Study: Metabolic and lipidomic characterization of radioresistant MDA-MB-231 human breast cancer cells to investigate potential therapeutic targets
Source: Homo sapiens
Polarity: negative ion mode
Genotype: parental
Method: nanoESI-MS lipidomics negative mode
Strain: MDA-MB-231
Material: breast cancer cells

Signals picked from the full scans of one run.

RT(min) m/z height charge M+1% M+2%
1.92 626.3 2.4e3 - - -
1.92 1012.5 2.0e3 - - -
1.92 761.5 3.4e3 - - -
1.92 885.0 1.9e3 - - -
1.92 911.6 1.8e3 - - -
1.92 773.6 1.8e3 - - -
1.92 1058.9 1.8e3 1 64 -
1.93 616.3 4.6e3 - - -
1.93 576.2 3.1e3 - - -
1.93 759.3 2.9e3 - - -
1.93 861.9 2.4e3 - - -
1.93 1065.4 2.3e3 - - -
1.93 813.7 2.1e3 1 57 -
1.93 620.1 2.0e3 - - -
1.93 550.2 3.2e3 - - -
1.93 791.5 2.0e3 - - -
1.93 484.2 1.9e3 - - -
1.93 859.7 1.9e3 1 68 -
1.93 633.7 1.8e3 - - -
1.93 889.6 3.0e3 - - -
1.93 598.0 2.6e3 - - -
1.93 837.4 2.4e3 - - -
1.93 1042.1 2.2e3 - - -
1.93 1066.9 2.1e3 - - -
1.93 820.5 2.0e3 - - -
1.93 509.1 4.8e3 - - -
1.93 886.6 3.8e3 - - -
1.93 861.4 2.4e3 - - -
1.93 806.1 2.4e3 - - -
1.93 624.5 2.2e3 - - -
1.94 508.7 3.5e3 - - -
1.94 790.5 3.3e3 - - -
1.94 1062.0 1.8e3 - - -
1.94 863.7 4.8e3 - - -
1.94 844.6 2.3e3 - - -
1.94 611.4 4.7e3 - - -
1.94 567.4 2.7e3 - - -
1.94 719.6 2.6e3 - - -
1.94 551.5 2.5e3 - - -
1.94 605.3 1.9e3 - - -
1.94 557.0 3.4e3 - - -
1.94 616.8 2.5e3 - - -
1.94 1062.7 1.9e3 - - -
1.95 627.2 1.9e3 - - -
1.95 599.4 1.8e3 - - -
1.95 835.7 4.2e3 - - -
1.95 635.2 1.9e3 - - -
1.95 864.9 2.2e3 - - -
1.95 636.7 1.9e3 - - -
1.95 1041.3 1.8e3 - - -
1.95 666.2 2.2e3 - - -
1.95 588.5 2.9e3 - - -
1.95 592.7 2.5e3 - - -
1.96 593.6 3.7e3 - - -
1.96 836.7 3.1e3 1 38 -
1.96 551.2 3.1e3 - - -
1.96 606.4 3.0e3 - - -
1.96 863.4 2.8e3 - - -
1.96 616.8 2.8e3 - - -
1.96 534.5 4.8e3 - - -
1.96 785.2 4.0e3 - - -
1.96 834.9 2.3e3 - - -
1.96 733.6 1.8e3 - - -
1.96 612.4 4.6e3 - - -
1.96 888.8 2.3e3 - - -
1.96 598.1 2.1e3 - - -
1.97 580.5 2.9e3 - - -
1.97 835.1 2.0e3 - - -
1.97 597.7 2.4e3 - - -
1.97 811.2 2.1e3 - - -
1.97 909.6 1.8e3 - - -
1.97 887.6 5.1e3 - - -
1.97 561.6 4.3e3 - - -
1.97 540.6 1.8e3 - - -
1.97 886.7 3.8e3 - - -
1.97 557.4 2.9e3 - - -
1.97 615.2 2.4e3 - - -
1.97 835.0 2.3e3 - - -
1.97 512.3 2.0e3 - - -
1.98 789.8 3.4e3 - - -
